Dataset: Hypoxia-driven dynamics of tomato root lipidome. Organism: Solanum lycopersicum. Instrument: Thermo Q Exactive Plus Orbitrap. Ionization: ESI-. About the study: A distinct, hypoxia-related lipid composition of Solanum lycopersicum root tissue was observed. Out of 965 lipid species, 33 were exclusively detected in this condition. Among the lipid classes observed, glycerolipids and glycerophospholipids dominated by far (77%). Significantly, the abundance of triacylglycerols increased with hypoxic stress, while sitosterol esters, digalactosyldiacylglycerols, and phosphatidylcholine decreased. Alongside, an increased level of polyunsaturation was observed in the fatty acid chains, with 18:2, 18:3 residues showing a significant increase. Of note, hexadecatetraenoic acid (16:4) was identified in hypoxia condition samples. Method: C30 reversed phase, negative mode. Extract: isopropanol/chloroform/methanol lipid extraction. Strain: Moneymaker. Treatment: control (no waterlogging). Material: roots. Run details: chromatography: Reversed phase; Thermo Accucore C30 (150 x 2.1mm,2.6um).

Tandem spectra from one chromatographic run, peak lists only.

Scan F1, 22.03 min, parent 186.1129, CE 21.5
125.0959:60
142.1226:3
142.8969:10
158.8923:16
186.1127:100

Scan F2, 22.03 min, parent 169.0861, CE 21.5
71.0487:12
97.0645:11
125.0596:10
125.0958:100
169.0863:43

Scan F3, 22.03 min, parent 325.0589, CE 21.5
130.8785:1
162.0248:28
163.0324:16
175.9118:2
299.1332:2
307.1901:2
325.0588:100

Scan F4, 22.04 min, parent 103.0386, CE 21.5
57.0331:100
59.0125:11
59.0486:31
100.9245:18
103.0386:31

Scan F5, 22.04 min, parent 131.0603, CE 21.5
71.0639:12
71.0682:7
85.0644:15
87.0436:34
99.9241:11
102.1085:3
112.9768:4
113.0224:3
113.9248:39
131.0600:100

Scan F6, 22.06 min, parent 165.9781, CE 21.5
57.9745:1
134.0055:1
165.9780:100

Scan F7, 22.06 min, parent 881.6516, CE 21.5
70.6051:72
70.6092:100
141.8710:28
145.3851:27
256.3767:26
586.2520:34
601.8571:28

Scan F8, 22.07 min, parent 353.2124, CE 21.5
133.8963:2
219.1945:3
289.0913:2
353.2122:100

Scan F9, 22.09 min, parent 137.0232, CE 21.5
63.0899:6
93.0332:100
108.0202:13
137.0233:96

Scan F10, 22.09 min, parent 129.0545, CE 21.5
50.9903:22
85.0280:100
99.9240:38
101.0230:37
129.0542:43

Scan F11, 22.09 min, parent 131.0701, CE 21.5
54.0291:10
70.0468:31
70.0511:50
85.0645:33
87.0437:86
99.9246:32
113.0236:10
113.9250:100
131.0704:55

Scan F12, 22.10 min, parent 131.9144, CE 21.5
99.9243:8
100.9320:8
115.9193:100

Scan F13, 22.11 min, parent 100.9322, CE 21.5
68.0043:1
100.9321:100

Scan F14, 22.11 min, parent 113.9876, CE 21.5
68.9942:100
69.9976:90
70.8924:13
97.9300:10
113.9876:19

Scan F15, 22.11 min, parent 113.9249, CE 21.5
68.9943:100
69.0085:27
69.0127:28
69.9976:86
97.9297:10
113.9249:86

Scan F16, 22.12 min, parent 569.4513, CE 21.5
53.0708:1
66.0096:1
106.8534:1
147.0550:3
163.0325:17
240.0923:1
335.2765:1
338.8403:1
379.9481:1
541.4545:11
569.4510:100

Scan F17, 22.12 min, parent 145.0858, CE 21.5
83.0487:7
99.0802:4
99.9246:5
100.9322:32
101.0594:11
115.9194:100
116.9194:9
145.0856:6

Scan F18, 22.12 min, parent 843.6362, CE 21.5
117.9481:71
127.8907:82
178.0698:88
207.1228:74
280.2361:99
295.2305:100
401.0758:72
415.7604:92

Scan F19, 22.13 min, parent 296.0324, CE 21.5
156.8366:3
191.1007:3
274.2317:3
296.0321:100

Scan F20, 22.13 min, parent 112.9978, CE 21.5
68.9943:100

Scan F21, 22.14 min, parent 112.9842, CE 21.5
68.9942:100
112.9842:10

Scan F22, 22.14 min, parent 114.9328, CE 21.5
52.9811:3
68.9942:30
97.9299:11
99.9243:62
114.9327:100

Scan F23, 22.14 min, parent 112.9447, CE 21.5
68.9942:100

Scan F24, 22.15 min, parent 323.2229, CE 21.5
68.9386:88
174.9551:6
305.2121:100
305.2471:5
323.2224:50

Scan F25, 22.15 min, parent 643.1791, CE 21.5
100.9325:16
115.9193:42
157.8397:5
158.9744:100
276.7859:5
306.7823:6
356.3606:6
490.0066:6
596.4443:5

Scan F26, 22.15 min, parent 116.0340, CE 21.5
68.9589:7
68.9629:45
73.0280:7
99.9243:100

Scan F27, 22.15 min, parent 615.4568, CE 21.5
220.7656:14
401.4775:12
434.8270:11
498.9592:11
499.0366:11
569.4507:100
589.4904:13

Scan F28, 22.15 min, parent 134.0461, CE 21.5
78.0293:5
90.9232:4
101.9322:6
116.9194:100
117.9177:18
134.0458:83

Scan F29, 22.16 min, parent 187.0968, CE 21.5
59.0123:2
125.0594:2
125.0959:45
126.0992:3
143.0699:2
143.8978:3
158.8923:4
159.8928:4
187.0968:100

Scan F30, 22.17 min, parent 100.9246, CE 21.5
57.0330:2
100.9246:100
